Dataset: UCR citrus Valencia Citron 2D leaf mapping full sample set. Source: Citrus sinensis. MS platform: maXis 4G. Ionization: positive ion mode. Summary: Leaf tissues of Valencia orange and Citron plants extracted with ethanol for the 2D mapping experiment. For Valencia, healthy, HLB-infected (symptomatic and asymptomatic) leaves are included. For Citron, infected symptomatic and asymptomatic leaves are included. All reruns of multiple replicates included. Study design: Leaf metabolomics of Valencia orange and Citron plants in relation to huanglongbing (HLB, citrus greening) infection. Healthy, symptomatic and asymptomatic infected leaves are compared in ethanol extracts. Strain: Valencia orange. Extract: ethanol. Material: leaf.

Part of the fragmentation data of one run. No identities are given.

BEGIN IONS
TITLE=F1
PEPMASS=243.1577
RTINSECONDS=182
243.1582 100
241.1293 4
224.1674 7
222.0323 6
185.0853 7
174.1391 5
172.9529 6
END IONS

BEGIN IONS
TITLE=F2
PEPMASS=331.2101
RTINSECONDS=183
331.2104 100
329.1942 41
END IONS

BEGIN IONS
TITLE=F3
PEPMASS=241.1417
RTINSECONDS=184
241.1405 100
225.0793 3
205.0195 5
200.9738 2
183.1049 2
154.0807 3
131.0873 4
END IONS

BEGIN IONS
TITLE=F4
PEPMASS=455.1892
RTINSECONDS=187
455.1912 100
439.1597 2
410.2862 3
395.6739 3
393.1507 2
391.1572 3
382.1421 2
370.1528 7
369.1526 63
369.0890 2
349.1587 2
337.1014 2
333.1060 3
327.1639 3
280.1899 3
270.0790 2
241.1019 2
222.0775 3
221.1094 2
219.0743 3
213.0028 2
207.1396 2
202.1409 4
188.0589 2
185.0423 2
184.9953 2
171.1322 2
165.0947 2
160.0479 2
155.1063 2
149.1028 4
137.1024 2
119.0910 3
109.0307 3
89.0489 3
81.0329 3
END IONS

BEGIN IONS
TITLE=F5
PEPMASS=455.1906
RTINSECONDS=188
455.1905 97
453.2131 9
451.2053 5
395.1119 3
383.1089 4
370.1608 23
369.1564 100
368.3949 4
352.1480 5
351.1440 18
301.1437 6
293.0618 7
290.2479 7
263.1121 7
259.0896 5
235.0344 6
216.9859 3
212.1232 6
209.1552 5
208.1409 4
207.1399 9
203.0425 5
191.1369 4
171.1189 7
165.1292 15
159.0258 6
147.1191 5
147.0449 6
145.0729 8
145.0496 5
139.0898 5
138.1013 5
133.1048 8
124.9585 5
97.0298 7
93.0691 6
END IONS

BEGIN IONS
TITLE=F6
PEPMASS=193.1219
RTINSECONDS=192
193.1224 100
191.1471 9
191.0217 7
185.9808 10
177.1485 7
176.1076 11
169.9595 8
161.1318 9
161.0023 10
159.1170 7
159.0665 15
158.9985 12
157.0716 11
156.9408 11
151.9492 10
150.0484 9
149.9548 7
141.8819 8
135.0776 9
135.0487 11
135.0008 11
134.8970 9
129.0900 13
124.9937 6
123.9678 11
117.0883 11
113.0552 10
109.9534 13
107.9604 27
105.0333 13
93.0679 8
END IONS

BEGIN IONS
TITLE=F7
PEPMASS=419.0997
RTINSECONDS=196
402.1005 9
400.1338 7
387.9282 11
384.0903 9
365.1602 7
355.2007 9
351.1006 5
347.0708 8
324.0876 11
311.1109 5
303.1077 9
297.0630 7
285.1074 7
279.0555 16
251.0628 9
249.1411 10
225.1165 5
205.0473 8
181.0470 12
171.9780 9
168.0505 7
141.0745 9
119.0854 10
113.0630 8
111.0058 8
106.0400 8
105.0350 100
97.0281 11
77.0475 12
END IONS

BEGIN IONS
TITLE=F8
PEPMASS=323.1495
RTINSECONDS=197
323.1495 100
275.1437 8
263.0892 9
259.0688 12
257.0385 9
238.0018 10
221.0102 12
218.0159 8
207.0739 12
207.0494 16
180.0065 5
177.0533 10
158.9991 19
145.0212 8
119.0467 8
98.9940 9
93.0697 9
END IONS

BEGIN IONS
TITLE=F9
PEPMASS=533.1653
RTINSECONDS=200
531.2770 8
517.0786 6
512.7372 7
497.2680 6
418.1627 6
378.7880 8
372.1226 5
370.1300 8
369.1217 11
351.1431 8
351.1124 11
350.2526 5
347.1317 6
337.1095 7
333.1405 5
325.1679 7
288.0898 5
283.1474 6
265.0591 6
227.0903 7
225.1649 6
214.0448 6
212.0927 8
207.0675 100
200.9994 6
177.0606 10
175.0429 15
165.0514 6
164.0495 6
148.0516 8
147.0473 26
136.1148 7
129.0408 5
127.0510 6
121.1016 7
119.0588 6
END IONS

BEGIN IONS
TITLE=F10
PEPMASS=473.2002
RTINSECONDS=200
473.1983 100
471.1958 5
471.1587 4
456.2661 9
454.2071 8
445.2287 7
367.2022 8
347.0728 8
334.0439 9
317.1358 7
317.0542 4
278.0924 8
276.2034 7
261.1274 9
257.0753 8
237.1171 7
227.0459 10
226.1084 8
208.9531 9
191.1394 10
189.0578 11
177.1283 9
177.0806 11
177.0559 49
169.1248 11
161.0920 4
158.9797 7
151.1126 11
145.0266 9
122.0170 7
105.0340 6
END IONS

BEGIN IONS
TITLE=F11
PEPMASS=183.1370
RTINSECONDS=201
183.1348 100
165.0898 9
159.9720 13
152.0757 11
141.9574 25
111.1094 10
82.0286 10
79.0523 9
END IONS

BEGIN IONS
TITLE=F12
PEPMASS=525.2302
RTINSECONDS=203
525.2267 100
523.2051 17
481.2188 8
449.1097 8
437.2133 10
384.1449 14
361.0918 10
327.2804 10
325.2840 18
317.0811 8
316.2069 8
309.2802 13
296.9752 9
292.2668 7
291.2707 10
289.0533 12
287.0355 23
275.1623 8
248.1669 8
245.0631 13
222.0666 7
205.1965 8
177.0510 8
175.1384 7
163.0650 9
161.0757 7
155.1458 10
153.1336 15
147.1079 8
140.1138 9
137.1368 18
127.0791 10
123.1181 22
121.0405 9
109.1022 8
83.0501 10
END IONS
